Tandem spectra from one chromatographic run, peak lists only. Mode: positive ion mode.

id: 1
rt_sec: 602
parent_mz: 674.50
m_z: [341.026,355.069,429.091,633.378,647.391,655.309,655.358,656.323,657.238,657.341,658.323,659.366,663.418,664.408,665.407,669.367,671.332,672.353]
h: [272,332,277,207,418,290,203,339,197,999,196,217,996,855,380,191,684,242]

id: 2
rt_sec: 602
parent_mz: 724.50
m_z: [133.087,177.111,683.344,691.377,701.375,702.373,703.375,703.563,707.443,708.447,709.393,710.435,713.340,715.351,716.347,717.363,719.420,722.399]
h: [98,73,85,101,999,373,182,75,605,364,71,138,123,391,127,112,95,88]

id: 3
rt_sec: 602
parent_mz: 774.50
m_z: [751.472,752.479,754.434,756.839,757.365,758.217,758.372,759.381,760.228,760.391,761.233,761.396,762.386,766.386,768.501,769.495,770.489,772.381]
h: [531,364,97,154,330,225,339,491,275,196,162,253,133,98,999,383,162,198]

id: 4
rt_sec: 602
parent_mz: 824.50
m_z: [792.401,801.370,801.466,802.042,803.421,805.432,806.446,807.439,809.339,809.688,810.465,812.530,813.473,815.500,817.412,819.317,821.414,822.398]
h: [251,470,254,252,999,709,361,217,253,219,274,383,220,218,256,201,292,438]

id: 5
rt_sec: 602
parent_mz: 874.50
m_z: [718.405,839.339,851.402,854.251,854.388,854.698,855.153,855.364,857.923,859.353,861.388,863.176,863.419,866.396,868.453,869.396,871.184,872.867]
h: [527,575,802,575,770,575,581,768,640,486,485,514,614,965,999,647,580,710]

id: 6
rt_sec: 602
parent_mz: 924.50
m_z: [778.361,850.273,881.587,902.057,902.570,904.475,904.574,905.469,905.968,907.193,910.231,910.368,911.486,913.409,913.759,914.301,914.544,922.457]
h: [349,416,424,429,405,673,486,620,376,999,353,377,728,378,378,378,432,542]

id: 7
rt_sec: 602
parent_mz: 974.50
m_z: [802.338,947.464,951.443,953.512,955.503,957.012,959.459,959.782,961.418,963.260,964.270,964.807,966.566,966.998,967.519,971.091,971.152,972.308]
h: [455,395,776,522,424,376,625,453,401,400,702,401,549,400,999,400,528,451]

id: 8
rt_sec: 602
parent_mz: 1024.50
m_z: [1003.435,1003.511,1004.501,1004.815,1005.167,1005.496,1012.436,1012.816,1014.309,1014.585,1015.140,1017.500,1017.801,1017.954,1020.530,1021.040,1021.241,1021.879]
h: [436,400,897,999,961,539,398,481,482,682,399,381,400,599,563,440,563,362]

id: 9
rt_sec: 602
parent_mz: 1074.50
m_z: [1051.100,1051.990,1052.245,1053.621,1055.055,1056.359,1056.486,1057.869,1059.054,1063.496,1065.915,1066.365,1067.509,1068.167,1070.285,1070.369,1071.555,1072.498]
h: [395,474,627,418,418,738,604,471,634,473,398,999,398,953,474,661,527,369]

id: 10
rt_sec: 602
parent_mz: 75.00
m_z: [53.002,53.040,55.053,57.057,58.064,59.051,60.052,60.081,61.038,69.045,70.046,70.067]
h: [102,31,60,32,79,999,80,67,143,173,41,45]

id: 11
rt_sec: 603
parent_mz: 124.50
m_z: [55.055,58.065,59.050,59.073,65.039,70.066,72.083,77.039,79.056,84.046,84.960,91.055,104.111,109.009,118.088,119.089,121.031,121.068]
h: [59,655,124,233,65,67,89,75,61,56,51,74,59,55,999,58,82,57]

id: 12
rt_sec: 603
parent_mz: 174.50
m_z: [67.054,70.065,84.080,84.959,105.069,107.050,128.064,130.066,132.084,133.061,135.043,141.958,143.119,149.023,158.095,162.113,163.038,170.097]
h: [302,382,469,312,355,333,425,999,298,326,503,335,310,879,286,782,311,297]

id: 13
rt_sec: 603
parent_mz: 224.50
m_z: [73.066,93.072,111.116,129.071,141.004,149.026,159.067,165.057,203.055,205.161,207.165,208.139,217.112,218.115,218.214,219.177,219.215,220.184]
h: [299,150,127,164,178,745,278,227,268,533,245,157,195,141,999,158,174,253]

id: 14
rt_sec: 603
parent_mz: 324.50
m_z: [112.897,174.994,199.167,241.096,255.110,267.146,283.112,283.239,301.131,302.128,305.090,307.098,311.162,315.163,317.123,319.168,320.187,321.121]
h: [399,232,246,392,331,263,370,304,999,291,247,625,362,230,426,243,230,414]

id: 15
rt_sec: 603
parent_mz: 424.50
m_z: [133.087,149.024,149.059,207.032,221.084,259.095,341.028,342.027,403.163,407.176,409.187,411.206,412.196,413.188,415.259,416.229,421.176,422.220]
h: [317,324,606,270,535,659,332,237,428,585,999,295,276,243,589,381,385,385]

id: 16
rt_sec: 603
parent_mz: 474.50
m_z: [147.066,149.059,207.032,221.085,225.053,259.094,281.050,319.102,341.019,342.020,369.128,429.091,430.089,445.123,446.124,447.114,453.213,462.154]
h: [256,358,308,449,390,873,324,702,999,359,324,753,379,900,528,580,374,354]

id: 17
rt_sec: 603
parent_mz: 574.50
m_z: [133.088,177.108,295.115,551.228,554.249,555.231,557.224,559.266,559.334,560.342,562.375,565.388,567.280,568.278,569.264,569.309,570.281,571.315]
h: [245,310,227,516,266,280,218,218,392,250,535,599,999,251,315,493,237,238]

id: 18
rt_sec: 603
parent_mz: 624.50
m_z: [221.085,281.054,355.066,356.073,357.070,603.355,606.313,606.811,610.186,611.183,611.298,612.184,613.181,613.318,614.330,615.311,619.387,620.390]
h: [245,173,774,259,176,200,338,346,999,735,319,383,197,270,181,161,384,306]

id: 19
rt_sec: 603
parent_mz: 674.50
m_z: [341.025,429.091,647.386,648.371,650.421,655.328,656.334,657.349,658.339,659.359,660.387,663.420,664.414,665.419,669.361,670.363,671.329,671.381]
h: [158,261,462,173,231,478,173,999,322,276,219,798,769,207,520,202,437,176]

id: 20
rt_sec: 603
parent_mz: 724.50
m_z: [701.377,701.570,702.374,703.376,704.570,706.357,707.440,708.444,709.429,711.387,713.363,715.339,716.348,717.336,717.376,718.343,719.383,722.415]
h: [999,65,348,149,58,58,603,279,114,65,84,267,163,65,98,65,75,65]

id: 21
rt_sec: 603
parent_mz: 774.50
m_z: [503.102,751.474,752.497,756.846,757.383,758.225,759.241,759.382,760.376,761.398,762.413,766.453,767.453,768.496,769.504,770.493,771.344,771.421]
h: [150,614,149,156,230,283,185,479,116,330,162,215,139,999,204,192,174,128]

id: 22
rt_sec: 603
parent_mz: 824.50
m_z: [798.838,803.074,803.410,804.473,804.768,805.428,806.434,807.433,808.437,811.323,812.461,812.560,814.354,815.368,817.389,818.405,819.411,821.426]
h: [249,231,465,215,264,999,282,233,333,266,216,317,217,484,352,505,369,419]

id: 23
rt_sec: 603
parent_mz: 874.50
m_z: [112.894,602.480,672.478,740.393,780.322,800.459,807.430,853.009,853.932,854.380,855.422,855.774,861.433,863.117,868.128,869.408,870.927,871.027]
h: [592,728,529,999,570,534,613,709,867,556,947,872,638,476,636,716,478,637]

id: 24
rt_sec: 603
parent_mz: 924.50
m_z: [897.072,903.944,904.486,905.490,906.269,907.443,907.826,908.265,909.406,910.982,911.101,912.421,914.230,914.749,917.433,918.444,920.929,922.468]
h: [420,616,778,564,517,921,639,684,611,517,423,544,690,688,809,756,425,999]

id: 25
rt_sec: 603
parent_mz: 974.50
m_z: [952.918,956.000,956.148,956.292,957.190,957.459,957.818,963.415,963.837,964.110,965.494,965.866,966.445,967.506,968.137,968.503,969.175,970.147]
h: [699,733,833,765,730,999,802,805,603,599,603,934,667,606,868,972,606,737]

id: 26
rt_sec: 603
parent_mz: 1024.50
m_z: [1003.195,1004.501,1004.811,1005.152,1005.492,1005.938,1011.818,1012.479,1013.438,1015.618,1016.385,1016.520,1017.127,1017.479,1020.172,1020.811,1020.912,1021.472]
h: [779,537,856,999,709,582,588,588,759,585,634,612,585,638,714,716,538,737]

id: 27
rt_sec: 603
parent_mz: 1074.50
m_z: [1049.370,1051.161,1052.482,1052.777,1054.996,1055.526,1056.136,1056.780,1058.200,1058.457,1062.182,1062.548,1063.455,1063.865,1064.525,1066.538,1068.017,1071.407]
h: [387,387,500,694,388,476,388,561,389,542,433,436,479,393,477,433,737,999]

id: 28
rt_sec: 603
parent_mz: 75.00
m_z: [53.003,58.029,58.066,59.050,60.047,60.082,61.037,69.044,70.065,72.079]
h: [91,55,69,999,140,103,192,157,57,54]

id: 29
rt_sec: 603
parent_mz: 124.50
m_z: [58.064,59.048,59.072,60.080,65.039,70.064,72.079,77.039,86.096,91.053,95.053,103.053,107.066,114.091,118.085,119.089,121.027,122.088]
h: [599,206,173,46,92,140,78,96,65,64,48,66,46,45,999,86,107,66]

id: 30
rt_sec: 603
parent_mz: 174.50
m_z: [70.064,84.080,84.959,103.051,117.079,118.065,120.078,130.065,132.081,133.064,135.043,149.022,157.093,158.096,162.112,163.037,170.095,171.107]
h: [274,198,147,136,123,143,178,999,182,202,271,391,211,202,451,159,232,140]

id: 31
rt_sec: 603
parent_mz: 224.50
m_z: [73.066,77.040,93.071,121.065,129.069,133.100,149.023,157.102,159.066,161.095,165.055,203.055,203.147,205.161,207.164,218.211,219.172,219.215]
h: [162,130,129,117,110,107,445,116,291,135,206,205,112,296,173,999,130,127]

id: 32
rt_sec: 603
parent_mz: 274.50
m_z: [57.070,86.097,104.108,121.027,121.068,125.000,149.024,150.027,184.075,201.048,205.087,221.019,258.114,261.163]
h: [47,36,133,36,36,65,999,172,43,53,48,39,137,48]

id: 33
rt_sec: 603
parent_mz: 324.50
m_z: [112.897,189.128,191.083,197.924,215.112,226.073,241.098,255.116,283.110,301.129,302.124,307.097,308.100,308.258,309.181,317.118,319.137,321.137]
h: [274,198,185,211,248,202,497,321,607,999,421,999,236,217,180,340,219,267]

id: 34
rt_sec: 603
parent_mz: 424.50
m_z: [112.896,133.086,147.068,149.025,149.061,185.120,207.034,221.083,259.101,260.106,342.018,402.181,407.188,408.182,409.187,409.246,413.267,415.258]
h: [877,469,384,387,744,551,520,637,999,600,563,494,772,613,867,410,456,392]

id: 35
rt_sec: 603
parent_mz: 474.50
m_z: [147.064,207.034,221.083,225.057,259.099,295.101,319.096,341.018,369.124,429.091,430.086,445.123,446.121,447.114,453.205,459.181,461.170,465.227]
h: [247,228,254,350,999,241,837,726,316,603,323,665,467,265,216,255,231,297]

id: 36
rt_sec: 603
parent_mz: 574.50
m_z: [112.896,281.039,320.715,512.782,542.283,551.276,552.222,553.298,555.299,556.242,557.219,560.326,567.279,568.280,569.300,570.292,571.253,572.210]
h: [447,386,317,323,312,461,419,738,355,334,376,591,999,424,683,551,704,320]

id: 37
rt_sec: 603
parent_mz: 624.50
m_z: [221.082,355.068,356.072,603.358,606.318,606.813,609.303,610.184,611.178,611.299,612.184,613.180,613.320,615.447,617.306,619.392,620.382,621.385]
h: [164,553,174,233,330,160,140,999,527,223,428,314,173,128,145,303,253,136]

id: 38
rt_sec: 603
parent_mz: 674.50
m_z: [341.023,355.068,429.089,430.089,629.388,647.384,648.390,652.412,653.354,655.302,657.342,658.353,663.409,664.419,665.410,669.365,671.344,672.343]
h: [247,341,497,256,233,609,349,447,227,377,842,316,999,834,478,426,550,319]

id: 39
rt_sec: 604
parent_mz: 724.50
m_z: [133.086,177.112,184.074,687.413,701.373,702.375,703.380,706.223,706.414,707.445,708.452,709.453,710.439,713.387,715.354,716.368,717.370,721.425]
h: [73,68,71,61,999,399,210,62,78,794,277,91,79,95,307,154,162,79]

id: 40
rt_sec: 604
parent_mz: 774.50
m_z: [281.059,735.454,751.386,751.469,752.481,756.833,758.217,759.223,759.370,760.220,760.398,761.424,762.424,765.538,768.496,769.497,770.494,770.539]
h: [133,137,180,884,319,180,312,250,429,156,258,164,242,141,999,355,134,173]

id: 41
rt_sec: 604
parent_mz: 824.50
m_z: [594.595,800.534,801.369,802.433,803.413,805.415,807.384,808.434,809.453,810.439,812.378,812.516,813.550,817.308,817.366,818.411,821.054,821.428]
h: [531,840,731,504,509,878,906,482,766,511,597,623,512,484,738,999,567,458]

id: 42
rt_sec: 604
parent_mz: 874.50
m_z: [804.567,854.472,856.562,856.829,857.599,858.431,858.556,858.879,859.329,861.409,862.368,865.339,866.694,867.415,868.573,869.591,870.919,872.402]
h: [453,761,701,999,468,585,708,643,468,644,820,442,705,470,445,530,682,472]

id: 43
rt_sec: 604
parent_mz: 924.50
m_z: [902.438,903.424,904.469,905.459,906.276,906.826,908.834,909.244,909.377,909.735,910.957,912.738,914.567,917.406,917.919,920.258,921.973,922.341]
h: [496,714,999,688,686,559,622,689,594,622,659,561,784,565,596,501,752,501]

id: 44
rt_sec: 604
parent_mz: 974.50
m_z: [951.454,951.815,952.239,952.426,954.470,955.006,955.409,956.849,957.159,958.507,963.477,964.154,964.413,964.996,965.911,969.485,972.009,972.252]
h: [984,541,813,542,546,746,580,543,679,612,620,685,999,614,549,687,893,753]

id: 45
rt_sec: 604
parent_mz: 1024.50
m_z: [928.256,984.425,995.325,1004.481,1004.837,1005.180,1005.275,1005.491,1007.041,1008.300,1009.939,1010.246,1010.983,1011.496,1012.852,1013.163,1016.568,1021.534]
h: [356,448,410,436,704,478,371,851,519,999,458,500,537,874,538,416,456,501]

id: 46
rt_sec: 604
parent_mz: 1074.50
m_z: [1051.516,1051.816,1052.097,1052.474,1053.441,1053.921,1055.296,1055.823,1056.279,1056.492,1057.863,1061.192,1063.847,1065.082,1066.161,1068.023,1069.520,1072.455]
h: [946,567,405,540,429,450,429,407,999,955,496,407,452,452,543,567,456,363]

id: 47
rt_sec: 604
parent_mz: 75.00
m_z: [53.002,53.037,54.044,57.049,58.062,59.049,60.080,61.037,69.042,70.065,71.952,72.078]
h: [98,39,32,65,30,999,71,158,96,36,32,33]

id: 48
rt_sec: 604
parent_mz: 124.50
m_z: [55.053,58.064,59.049,59.071,65.038,70.064,71.063,72.079,73.064,77.037,79.052,81.050,84.080,84.958,118.085,119.089,120.084,121.028]
h: [51,657,102,203,113,109,40,69,61,99,72,47,46,53,999,74,48,100]

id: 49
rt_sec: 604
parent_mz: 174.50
m_z: [70.066,84.082,84.961,107.087,116.071,120.081,130.038,130.067,133.065,135.045,143.118,149.024,157.097,158.094,162.113,163.040,163.122,170.097]
h: [208,251,193,135,116,168,130,999,125,241,134,538,124,120,541,224,122,154]

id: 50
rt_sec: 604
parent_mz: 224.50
m_z: [57.071,59.049,73.065,77.039,91.056,93.071,106.075,129.071,133.103,149.024,159.067,165.057,185.126,203.055,205.161,214.092,218.212,219.177]
h: [279,260,458,449,325,561,272,408,358,797,451,303,331,241,887,344,999,320]

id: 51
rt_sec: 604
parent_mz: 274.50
m_z: [57.069,86.096,104.107,121.030,121.063,125.000,149.024,150.026,205.086,258.110]
h: [36,34,131,48,35,61,999,159,46,129]

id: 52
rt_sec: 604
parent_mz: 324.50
m_z: [112.894,197.927,216.134,226.072,241.092,255.112,283.104,283.244,301.118,302.133,305.066,307.093,309.094,309.227,314.131,315.119,317.112,319.093]
h: [149,162,142,121,442,238,305,193,999,145,139,732,167,137,111,158,214,133]

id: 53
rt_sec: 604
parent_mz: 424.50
m_z: [112.898,149.023,149.060,185.117,207.035,221.087,246.787,259.102,295.106,403.215,405.239,407.189,410.128,411.157,414.256,415.252,419.188,421.230]
h: [440,435,532,500,578,445,504,999,511,507,506,739,675,579,464,679,566,518]

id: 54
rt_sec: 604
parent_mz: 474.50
m_z: [147.069,149.059,207.035,221.086,225.056,259.099,260.104,319.101,341.018,429.090,430.101,435.129,445.121,446.118,447.126,457.114,464.165,465.217]
h: [200,365,200,192,226,999,225,400,558,459,260,215,496,252,184,233,214,184]

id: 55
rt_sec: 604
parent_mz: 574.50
m_z: [112.891,133.085,545.299,551.267,554.336,555.279,556.287,557.335,559.306,562.330,563.313,564.342,565.274,566.249,567.269,569.282,569.337,570.281]
h: [323,281,256,243,286,330,258,272,258,748,433,287,345,303,999,464,450,261]

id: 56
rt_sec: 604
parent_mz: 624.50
m_z: [221.082,266.996,281.051,355.069,356.074,603.351,606.310,606.801,607.324,610.181,611.189,611.307,612.184,613.195,613.312,615.303,619.378,620.393]
h: [207,162,210,560,253,198,403,139,214,999,639,254,390,310,266,175,246,395]

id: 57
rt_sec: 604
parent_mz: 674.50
m_z: [341.019,355.079,429.088,430.091,431.080,647.388,648.394,653.421,655.318,657.344,658.364,660.328,663.425,664.416,669.365,670.354,671.345,672.360]
h: [303,334,431,229,221,484,247,238,827,976,260,293,733,999,663,308,676,275]

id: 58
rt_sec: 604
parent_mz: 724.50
m_z: [133.087,177.111,691.367,701.374,702.379,703.386,704.358,705.397,707.440,708.437,709.446,710.465,711.426,713.321,715.355,716.365,721.417,722.414]
h: [88,96,95,999,329,213,148,107,945,470,192,278,138,155,514,150,199,259]

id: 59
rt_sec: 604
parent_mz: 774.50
m_z: [561.252,751.473,752.479,753.460,757.340,757.845,758.229,758.332,759.202,759.380,761.401,763.312,766.425,767.826,768.492,769.491,770.402,772.409]
h: [150,832,256,338,164,238,569,138,247,755,357,139,303,138,999,695,166,313]

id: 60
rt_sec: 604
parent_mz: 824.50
m_z: [616.582,757.299,775.513,801.365,803.412,804.423,805.411,806.418,808.430,811.491,814.475,814.556,815.365,817.419,819.413,819.920,821.408,822.455]
h: [290,286,399,498,760,223,999,481,465,259,222,259,297,335,298,336,375,562]

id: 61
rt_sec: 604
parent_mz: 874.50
m_z: [732.390,851.467,852.994,853.423,853.881,854.100,854.386,858.406,860.395,864.410,864.941,866.830,867.401,867.508,869.199,869.439,870.459,871.476]
h: [740,767,533,672,999,503,972,505,535,536,738,671,606,537,605,472,474,538]

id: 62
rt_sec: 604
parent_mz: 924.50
m_z: [658.437,901.447,903.924,904.378,905.479,906.415,907.454,909.411,911.982,912.224,912.422,913.549,914.471,915.451,919.226,920.982,921.472,922.368]
h: [371,410,670,430,498,652,999,389,739,438,476,433,393,350,390,391,915,395]

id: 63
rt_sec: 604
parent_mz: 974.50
m_z: [954.077,956.477,957.490,957.828,959.138,960.340,963.493,964.903,965.493,966.465,967.441,968.824,969.140,969.470,970.355,970.496,970.789,971.148]
h: [489,999,412,528,744,781,532,509,551,453,593,474,496,457,552,495,689,454]

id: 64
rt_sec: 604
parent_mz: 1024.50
m_z: [1002.153,1003.518,1004.264,1004.474,1004.822,1005.146,1006.479,1007.466,1008.123,1008.254,1009.729,1011.167,1012.483,1017.086,1017.453,1018.887,1019.818,1020.503]
h: [561,832,479,831,999,918,748,540,666,708,645,498,541,854,541,541,628,458]

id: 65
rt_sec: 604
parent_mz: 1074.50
m_z: [1050.968,1051.946,1056.490,1057.154,1059.686,1060.074,1060.447,1061.549,1062.188,1062.800,1063.540,1064.962,1067.100,1067.558,1068.532,1069.102,1070.830,1072.450]
h: [675,850,859,994,714,995,678,713,677,646,640,641,856,856,999,575,648,715]

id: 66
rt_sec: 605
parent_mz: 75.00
m_z: [53.001,53.036,58.066,59.049,60.043,60.080,61.037,65.037,69.044,70.064,72.081]
h: [99,54,57,999,105,47,120,53,163,31,31]

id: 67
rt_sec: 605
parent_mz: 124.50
m_z: [56.050,58.066,59.051,59.074,65.041,70.066,72.082,73.065,77.040,78.033,84.046,91.055,109.010,116.074,117.068,118.087,119.092,121.033]
h: [65,999,238,222,137,196,109,70,89,64,61,72,70,64,112,882,94,64]

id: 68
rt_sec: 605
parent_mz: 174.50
m_z: [70.065,77.041,84.082,91.055,93.062,103.048,120.081,130.067,131.075,132.083,133.066,135.046,135.102,145.053,149.024,157.101,162.114,163.042]
h: [137,108,109,124,131,194,121,999,191,120,114,171,108,190,419,159,313,162]

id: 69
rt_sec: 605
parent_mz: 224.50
m_z: [73.064,91.054,93.069,121.025,141.001,146.059,149.022,159.065,165.055,177.057,195.135,203.052,205.160,207.160,218.210,219.211,220.177,222.113]
h: [307,195,216,142,188,175,499,298,228,146,149,405,394,270,999,177,153,182]

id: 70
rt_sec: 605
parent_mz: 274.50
m_z: [104.106,121.027,125.000,149.022,150.026,205.086,221.019,258.111,261.160]
h: [79,51,54,999,141,59,36,99,38]

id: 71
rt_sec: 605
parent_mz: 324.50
m_z: [174.991,212.106,225.077,240.090,241.097,255.114,263.164,283.109,301.122,303.136,305.085,307.094,308.102,309.108,311.163,315.179,317.111,321.140]
h: [188,158,177,323,399,476,145,583,775,239,148,999,141,175,166,260,252,339]

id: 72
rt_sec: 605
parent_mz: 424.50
m_z: [112.897,133.086,149.025,207.033,259.099,295.104,296.109,341.016,399.261,403.270,406.167,406.230,407.201,409.196,413.257,415.137,415.261,418.227]
h: [282,393,391,275,999,420,444,326,340,325,272,326,261,714,428,331,542,469]

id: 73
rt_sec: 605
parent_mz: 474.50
m_z: [149.058,221.086,259.096,260.101,295.102,319.095,341.018,342.021,369.121,370.134,429.090,430.088,445.122,446.118,447.125,453.206,457.106,471.283]
h: [241,167,999,192,160,411,554,138,174,135,377,242,395,179,188,140,184,154]

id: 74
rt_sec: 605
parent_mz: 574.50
m_z: [86.097,89.061,112.897,114.894,133.086,223.078,370.130,551.219,552.242,553.284,555.297,559.371,562.294,566.265,567.266,568.278,569.301,570.296]
h: [352,387,404,300,300,297,288,325,559,819,656,328,377,377,711,333,999,522]

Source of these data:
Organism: Homo sapiens
MS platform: TripleTOF 5600+
Method: SWATH positive mode
Clinical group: NASH without carcinoma
Material: serum
Study: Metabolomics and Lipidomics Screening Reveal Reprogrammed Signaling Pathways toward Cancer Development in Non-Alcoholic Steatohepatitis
